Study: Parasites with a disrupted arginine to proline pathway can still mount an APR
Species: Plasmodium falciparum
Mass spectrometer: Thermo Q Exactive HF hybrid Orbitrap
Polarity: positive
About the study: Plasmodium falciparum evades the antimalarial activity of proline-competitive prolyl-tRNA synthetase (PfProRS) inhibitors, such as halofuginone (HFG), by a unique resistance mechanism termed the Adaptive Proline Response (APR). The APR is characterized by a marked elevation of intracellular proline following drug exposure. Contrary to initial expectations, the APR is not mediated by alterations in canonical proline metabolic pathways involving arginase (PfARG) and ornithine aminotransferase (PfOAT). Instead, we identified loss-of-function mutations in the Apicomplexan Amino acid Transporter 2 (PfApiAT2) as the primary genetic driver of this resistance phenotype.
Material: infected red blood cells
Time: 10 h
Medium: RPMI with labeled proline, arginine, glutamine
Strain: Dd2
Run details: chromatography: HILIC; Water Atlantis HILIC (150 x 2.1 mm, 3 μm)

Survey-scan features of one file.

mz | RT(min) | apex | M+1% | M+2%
444.056 | 2.19 | 7.5e5 | - | -
711.068 | 2.19 | 5.6e5 | 11 | -
715.062 | 2.19 | 5.5e5 | - | -
177.043 | 2.19 | 5.5e5 | - | -
179.040 | 2.19 | 4.7e5 | - | -
342.043 | 2.19 | 4.6e5 | - | -
285.046 | 2.19 | 3.9e5 | - | -
497.059 | 2.19 | 3.8e5 | - | -
448.050 | 2.20 | 5.3e5 | - | -
100.075 | 2.22 | 2.7e6 | - | -
158.027 | 2.22 | 1.1e6 | - | -
196.169 | 2.23 | 2.9e6 | - | -
100.075 | 2.24 | 2.7e6 | - | -
158.027 | 2.25 | 1.5e6 | - | -
196.169 | 2.26 | 2.9e6 | - | -
250.987 | 2.27 | 2.4e6 | - | -
163.133 | 2.30 | 6.8e5 | - | -
186.221 | 2.33 | 3.0e6 | - | -
163.133 | 2.33 | 6.8e5 | - | -
119.086 | 2.35 | 4.0e5 | - | -
196.169 | 2.35 | 2.9e6 | - | -
265.003 | 2.38 | 1.4e6 | - | -
196.169 | 2.39 | 2.9e6 | - | -
701.617 | 2.39 | 4.4e5 | 54 | 14
460.268 | 2.39 | 4.3e5 | 32 | -
195.088 | 2.40 | 7.0e5 | - | -
100.075 | 2.41 | 3.0e6 | - | -
125.090 | 2.41 | 1.8e6 | - | -
102.128 | 2.42 | 1.1e6 | - | -
195.087 | 2.42 | 7.6e5 | - | -
100.075 | 2.43 | 3.0e6 | - | -
118.065 | 2.43 | 4.7e5 | - | -
199.188 | 2.44 | 6.1e5 | - | -
100.075 | 2.44 | 3.1e6 | - | -
196.169 | 2.45 | 3.2e6 | - | -
74.096 | 2.45 | 5.8e5 | - | -
163.133 | 2.45 | 5.5e5 | - | -
196.169 | 2.46 | 3.3e6 | - | -
186.221 | 2.46 | 1.7e6 | - | -
125.090 | 2.47 | 1.7e6 | - | -
153.077 | 2.47 | 5.0e5 | - | -
125.090 | 2.48 | 1.7e6 | 3 | -
158.027 | 2.48 | 9.5e5 | - | -
74.096 | 2.49 | 6.6e5 | - | -
195.087 | 2.50 | 1.6e6 | 9 | -
186.221 | 2.50 | 1.6e6 | - | -
153.077 | 2.50 | 5.9e5 | 7 | -
163.133 | 2.50 | 5.0e5 | - | -
118.065 | 2.50 | 4.5e5 | - | -
125.090 | 2.52 | 1.4e6 | - | -
199.180 | 2.52 | 1.2e6 | 13 | -
444.331 | 2.52 | 7.8e5 | 26 | -
172.169 | 2.52 | 4.9e5 | 11 | -
196.169 | 2.52 | 2.9e6 | - | -
214.180 | 2.52 | 1.9e6 | 15 | -
300.289 | 2.52 | 1.7e6 | 20 | -
681.648 | 2.52 | 1.1e6 | 48 | 11
315.133 | 2.52 | 1.1e6 | 16 | -
328.320 | 2.52 | 1.0e6 | 21 | -
301.117 | 2.52 | 9.7e5 | 16 | -
326.304 | 2.52 | 6.9e5 | 22 | -
333.143 | 2.52 | 5.3e5 | 19 | -
211.169 | 2.52 | 4.3e5 | 13 | -
193.159 | 2.52 | 4.1e5 | - | -
226.180 | 2.52 | 2.0e6 | 16 | 2
244.190 | 2.52 | 1.5e6 | 15 | -
207.159 | 2.53 | 2.4e6 | 11 | 5
211.133 | 2.53 | 5.3e5 | 13 | -
186.221 | 2.54 | 2.2e6 | - | -
102.128 | 2.55 | 1.7e6 | - | -
279.092 | 2.55 | 6.6e5 | 24 | -
212.164 | 2.55 | 4.4e5 | 15 | -
196.169 | 2.56 | 3.2e6 | 1 | -
100.075 | 2.56 | 3.1e6 | 7 | -
125.090 | 2.57 | 1.4e6 | - | -
186.221 | 2.57 | 2.8e6 | - | -
74.096 | 2.57 | 6.0e5 | - | -
250.987 | 2.58 | 1.4e6 | - | -
199.188 | 2.58 | 6.8e5 | - | -
201.232 | 2.58 | 5.4e5 | 14 | -
630.190 | 2.58 | 5.7e5 | 42 | -
118.065 | 2.58 | 4.9e5 | - | -
196.169 | 2.59 | 3.3e6 | - | -
100.075 | 2.59 | 3.1e6 | - | -
158.027 | 2.60 | 1.0e6 | - | -
361.138 | 2.60 | 6.3e5 | 20 | -
171.149 | 2.61 | 3.3e6 | - | -
100.076 | 2.61 | 2.8e6 | - | -
172.133 | 2.61 | 5.2e5 | - | -
102.091 | 2.61 | 4.6e5 | - | -
158.027 | 2.62 | 1.3e6 | - | -
74.096 | 2.63 | 6.3e5 | - | -
100.075 | 2.63 | 3.0e6 | - | -
172.133 | 2.64 | 6.3e5 | - | -
172.152 | 2.64 | 5.8e5 | - | -
186.221 | 2.66 | 3.0e6 | - | -
488.357 | 2.66 | 5.6e5 | 25 | -
74.096 | 2.66 | 6.3e5 | 7 | -
141.000 | 2.66 | 3.9e5 | - | -
195.087 | 2.67 | 1.1e6 | - | -
100.075 | 2.68 | 2.9e6 | - | -
172.152 | 2.68 | 4.0e5 | - | -
196.169 | 2.69 | 2.9e6 | - | -
158.027 | 2.69 | 9.5e5 | - | -
158.027 | 2.70 | 1.0e6 | - | -
74.352 | 2.70 | 5.4e5 | - | -
697.209 | 2.71 | 1.4e6 | 45 | 31
102.128 | 2.71 | 1.2e6 | - | -
655.152 | 2.71 | 6.2e5 | 23 | -
199.188 | 2.71 | 5.6e5 | 8 | -
632.170 | 2.71 | 5.3e5 | 44 | -
668.145 | 2.71 | 4.1e5 | - | -
100.075 | 2.71 | 3.0e6 | - | -
651.144 | 2.71 | 1.4e6 | - | -
615.183 | 2.71 | 8.0e5 | - | -
666.131 | 2.71 | 4.0e5 | - | -
141.000 | 2.72 | 4.3e5 | - | -
196.169 | 2.73 | 3.0e6 | - | -
199.188 | 2.73 | 6.0e5 | - | -
153.077 | 2.74 | 3.9e5 | - | -
614.179 | 2.75 | 2.1e6 | - | -
667.183 | 2.75 | 1.4e6 | 39 | -
158.027 | 2.75 | 1.0e6 | - | -
674.133 | 2.75 | 8.1e5 | - | -
74.352 | 2.75 | 6.6e5 | - | -
118.065 | 2.75 | 5.3e5 | - | -
100.075 | 2.77 | 2.9e6 | - | -
196.169 | 2.78 | 3.1e6 | - | -
186.221 | 2.78 | 3.2e6 | - | -
195.087 | 2.79 | 1.2e6 | - | -
74.096 | 2.80 | 5.9e5 | - | -
667.139 | 2.80 | 5.2e5 | - | -
186.221 | 2.81 | 3.6e6 | - | -
102.128 | 2.81 | 1.2e6 | - | -
195.087 | 2.81 | 1.1e6 | - | -
153.077 | 2.81 | 4.3e5 | - | -
196.169 | 2.81 | 3.1e6 | - | -
251.185 | 2.81 | 7.8e5 | - | -
158.027 | 2.82 | 1.1e6 | - | -
216.085 | 2.83 | 6.1e5 | - | -
102.128 | 2.84 | 1.0e6 | - | -
193.143 | 2.84 | 4.7e5 | - | -
195.087 | 2.85 | 9.9e5 | - | -
199.189 | 2.85 | 5.0e5 | - | -
158.027 | 2.87 | 1.0e6 | - | -
118.065 | 2.87 | 4.5e5 | - | -
193.143 | 2.87 | 4.9e5 | - | -
100.075 | 2.88 | 3.1e6 | - | -
250.987 | 2.88 | 9.5e5 | 3 | -
118.065 | 2.89 | 4.6e5 | - | -
179.128 | 2.89 | 5.6e5 | 10 | -
196.169 | 2.90 | 3.0e6 | - | -
102.128 | 2.90 | 9.9e5 | - | -
74.096 | 2.90 | 5.7e5 | 6 | -
193.143 | 2.90 | 5.4e5 | 12 | -
309.226 | 2.90 | 3.9e5 | - | -
100.075 | 2.91 | 3.1e6 | - | -
118.065 | 2.91 | 5.4e5 | - | -
195.087 | 2.92 | 9.0e5 | - | -
120.044 | 2.92 | 5.4e5 | - | -
187.225 | 2.95 | 4.9e5 | - | -
193.143 | 2.95 | 4.9e5 | - | -
171.149 | 2.95 | 4.0e5 | - | -
532.384 | 2.95 | 3.8e5 | 29 | -
100.076 | 2.96 | 2.8e6 | - | -
142.122 | 2.96 | 4.0e5 | - | -
141.000 | 2.97 | 5.1e5 | - | -
100.076 | 2.98 | 3.0e6 | - | -
120.045 | 2.98 | 6.7e5 | - | -
118.065 | 2.98 | 4.7e5 | - | -
153.077 | 2.98 | 4.1e5 | - | -
196.169 | 2.98 | 2.9e6 | - | -
356.066 | 2.98 | 1.1e6 | - | -
102.128 | 2.99 | 9.0e5 | - | -
74.060 | 2.99 | 5.1e5 | - | -
153.077 | 3.00 | 4.1e5 | - | -
196.169 | 3.01 | 3.0e6 | - | -
100.075 | 3.01 | 2.9e6 | - | -
195.087 | 3.01 | 1.1e6 | - | -
340.046 | 3.01 | 4.3e5 | - | -
250.987 | 3.02 | 2.3e6 | 2 | -
267.097 | 3.02 | 2.3e6 | - | -
265.003 | 3.02 | 7.4e5 | - | -
118.065 | 3.02 | 5.4e5 | - | -
102.128 | 3.02 | 9.1e5 | - | -
187.225 | 3.02 | 5.2e5 | - | -
118.065 | 3.04 | 4.5e5 | - | -
196.169 | 3.05 | 3.1e6 | - | -
100.075 | 3.05 | 3.1e6 | - | -
158.027 | 3.05 | 1.0e6 | - | -
267.097 | 3.06 | 2.3e6 | - | -
199.188 | 3.06 | 5.6e5 | 7 | -
100.075 | 3.07 | 3.0e6 | - | -
120.044 | 3.07 | 1.1e6 | - | -
74.060 | 3.07 | 6.4e5 | - | -
74.096 | 3.09 | 4.9e5 | 6 | -
165.112 | 3.09 | 5.4e5 | - | -
153.077 | 3.09 | 4.0e5 | - | -
127.050 | 3.09 | 4.0e5 | - | -
630.190 | 3.10 | 7.6e5 | - | -
